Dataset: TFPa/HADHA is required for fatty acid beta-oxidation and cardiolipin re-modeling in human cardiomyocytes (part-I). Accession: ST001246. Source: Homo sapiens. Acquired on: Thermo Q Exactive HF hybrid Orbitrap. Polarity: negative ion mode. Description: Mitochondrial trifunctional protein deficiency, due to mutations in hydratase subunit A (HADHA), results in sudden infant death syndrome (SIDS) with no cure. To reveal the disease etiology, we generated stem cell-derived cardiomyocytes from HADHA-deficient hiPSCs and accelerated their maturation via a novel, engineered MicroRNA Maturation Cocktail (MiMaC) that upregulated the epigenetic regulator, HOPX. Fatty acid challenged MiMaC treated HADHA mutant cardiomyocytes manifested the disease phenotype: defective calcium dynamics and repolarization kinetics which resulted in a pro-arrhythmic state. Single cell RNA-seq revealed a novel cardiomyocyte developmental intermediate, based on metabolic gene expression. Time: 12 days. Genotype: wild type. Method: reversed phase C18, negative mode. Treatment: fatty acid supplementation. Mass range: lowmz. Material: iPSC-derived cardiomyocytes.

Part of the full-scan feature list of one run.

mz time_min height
465.3258 8.28 1.7e5
417.3224 8.28 1.4e5
282.2520 8.28 1.3e5
493.3596 8.28 2.7e5
345.1379 8.28 2.5e5
239.0594 8.28 2.5e5
313.0786 8.28 1.2e5
212.9258 8.29 1.8e5
135.8937 8.30 2.1e5
165.0401 8.30 1.6e5
141.0184 8.30 1.4e5
493.4995 8.31 4.5e5
208.3541 8.31 1.2e5
736.9898 8.32 8.2e5
212.1342 8.32 5.4e5
116.9273 8.33 1.0e6
736.4882 8.34 1.0e6
494.5030 8.34 2.3e5
737.9929 8.34 1.5e5
710.6687 8.34 1.3e5
705.5538 8.35 1.2e5
136.8906 8.37 2.8e5
112.9844 8.39 7.2e5
212.0557 8.39 2.5e5
116.9273 8.39 1.2e6
212.1307 8.39 8.0e5
394.2632 8.39 6.3e5
212.0151 8.39 5.5e5
102.9307 8.39 2.9e5
405.3042 8.39 2.0e5
481.3311 8.39 1.8e5
212.9264 8.39 1.8e5
211.2278 8.39 1.7e5
209.0040 8.39 1.6e5
215.8996 8.39 1.5e5
121.9429 8.39 1.3e5
143.9904 8.39 1.3e5
128.0035 8.39 1.3e5
558.3290 8.39 1.2e5
101.9325 8.40 9.9e5
